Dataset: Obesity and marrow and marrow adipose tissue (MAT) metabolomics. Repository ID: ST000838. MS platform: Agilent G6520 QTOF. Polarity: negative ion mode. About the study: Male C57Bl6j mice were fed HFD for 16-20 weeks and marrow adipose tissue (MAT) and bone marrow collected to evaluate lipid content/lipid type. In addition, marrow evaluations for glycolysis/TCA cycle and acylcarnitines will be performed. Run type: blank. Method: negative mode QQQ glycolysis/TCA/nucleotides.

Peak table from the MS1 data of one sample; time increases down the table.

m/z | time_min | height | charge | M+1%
270.902 | 4.67 | 8.5e2 | - | -
253.017 | 4.69 | 7.0e2 | - | -
317.103 | 4.69 | 5.5e2 | - | -
177.042 | 4.71 | 1.0e3 | - | -
341.034 | 4.71 | 9.6e2 | - | -
624.323 | 4.71 | 6.6e2 | - | -
389.014 | 4.71 | 5.4e2 | - | -
388.133 | 4.72 | 8.0e2 | - | -
250.978 | 4.72 | 7.7e2 | - | -
316.065 | 4.74 | 1.1e3 | - | -
313.908 | 4.74 | 1.1e3 | - | -
326.022 | 4.74 | 7.9e2 | - | -
259.924 | 4.74 | 7.0e2 | - | -
365.033 | 4.74 | 5.6e2 | - | -
338.899 | 4.76 | 7.2e2 | - | -
346.095 | 4.76 | 6.0e2 | - | -
389.019 | 4.76 | 5.7e2 | - | -
263.057 | 4.77 | 1.3e3 | - | -
273.884 | 4.79 | 6.6e2 | - | -
250.041 | 4.81 | 9.2e2 | - | -
119.021 | 4.81 | 8.9e2 | - | -
472.243 | 4.81 | 6.0e2 | - | -
288.069 | 4.82 | 9.7e2 | - | -
309.103 | 4.82 | 6.5e2 | - | -
440.875 | 4.84 | 5.5e2 | - | -
227.201 | 4.86 | 1.1e3 | - | -
212.930 | 4.86 | 9.7e2 | - | -
269.245 | 4.86 | 5.8e2 | - | -
430.975 | 4.87 | 8.1e2 | - | -
331.098 | 4.87 | 7.9e2 | - | -
270.900 | 4.87 | 7.1e2 | - | -
289.911 | 4.91 | 1.2e3 | - | -
241.218 | 4.92 | 1.1e3 | - | -
318.067 | 4.92 | 6.2e2 | - | -
313.912 | 4.94 | 8.5e2 | - | -
350.861 | 4.94 | 7.8e2 | - | -
246.057 | 4.94 | 5.6e2 | - | -
503.274 | 4.95 | 7.1e2 | - | -
275.111 | 4.95 | 7.1e2 | - | -
297.153 | 4.95 | 6.2e2 | - | -
501.261 | 4.97 | 6.9e2 | - | -
472.242 | 4.99 | 5.7e2 | - | -
250.038 | 5.00 | 9.8e2 | - | -
293.179 | 5.02 | 7.9e2 | - | -
346.097 | 5.02 | 5.5e2 | - | -
274.881 | 5.04 | 7.2e2 | - | -
136.934 | 5.04 | 6.2e2 | - | -
198.955 | 5.05 | 7.4e2 | - | -
470.253 | 5.07 | 8.5e2 | - | -
444.976 | 5.07 | 5.9e2 | - | -
331.923 | 5.09 | 5.6e2 | - | -
276.055 | 5.10 | 9.5e2 | - | -
489.277 | 5.10 | 8.7e2 | - | -
317.094 | 5.10 | 7.3e2 | - | -
233.060 | 5.10 | 6.2e2 | - | -
501.272 | 5.10 | 6.0e2 | - | -
331.101 | 5.12 | 9.8e2 | - | -
430.978 | 5.12 | 6.9e2 | - | -
304.064 | 5.12 | 6.2e2 | - | -
330.976 | 5.14 | 1.0e3 | - | -
270.900 | 5.14 | 9.1e2 | - | -
155.866 | 5.14 | 7.3e2 | - | -
434.973 | 5.14 | 6.6e2 | - | -
335.905 | 5.14 | 6.1e2 | - | -
338.897 | 5.14 | 5.8e2 | - | -
293.184 | 5.14 | 5.6e2 | - | -
196.904 | 5.14 | 5.5e2 | - | -
199.027 | 5.15 | 6.8e2 | - | -
529.288 | 5.15 | 6.2e2 | - | -
340.039 | 5.15 | 6.0e2 | - | -
314.908 | 5.17 | 1.3e3 | - | -
488.267 | 5.17 | 5.9e2 | - | -
430.975 | 5.19 | 7.1e2 | - | -
515.286 | 5.19 | 5.5e2 | - | -
365.029 | 5.19 | 5.4e2 | - | -
214.917 | 5.20 | 5.7e2 | - | -
337.900 | 5.22 | 8.6e2 | - | -
331.920 | 5.22 | 7.4e2 | - | -
350.861 | 5.22 | 6.4e2 | - | -
193.055 | 5.25 | 1.3e3 | - | -
115.077 | 5.25 | 1.2e3 | - | -
297.030 | 5.25 | 9.6e2 | - | -
402.999 | 5.25 | 6.8e2 | - | -
276.050 | 5.29 | 9.8e2 | - | -
253.219 | 5.29 | 9.3e2 | - | -
275.104 | 5.29 | 6.3e2 | - | -
250.045 | 5.30 | 8.5e2 | - | -
461.265 | 5.32 | 6.6e2 | - | -
326.024 | 5.32 | 6.6e2 | - | -
396.867 | 5.34 | 1.2e3 | - | -
293.180 | 5.34 | 8.1e2 | - | -
242.178 | 5.35 | 9.9e2 | - | -
136.936 | 5.37 | 6.0e2 | - | -
480.973 | 5.37 | 5.5e2 | - | -
271.084 | 5.39 | 6.3e2 | - | -
488.275 | 5.39 | 5.5e2 | - | -
330.979 | 5.40 | 1.1e3 | - | -
502.262 | 5.40 | 6.8e2 | - | -
389.015 | 5.40 | 5.5e2 | - | -
299.201 | 5.44 | 6.2e2 | - | -
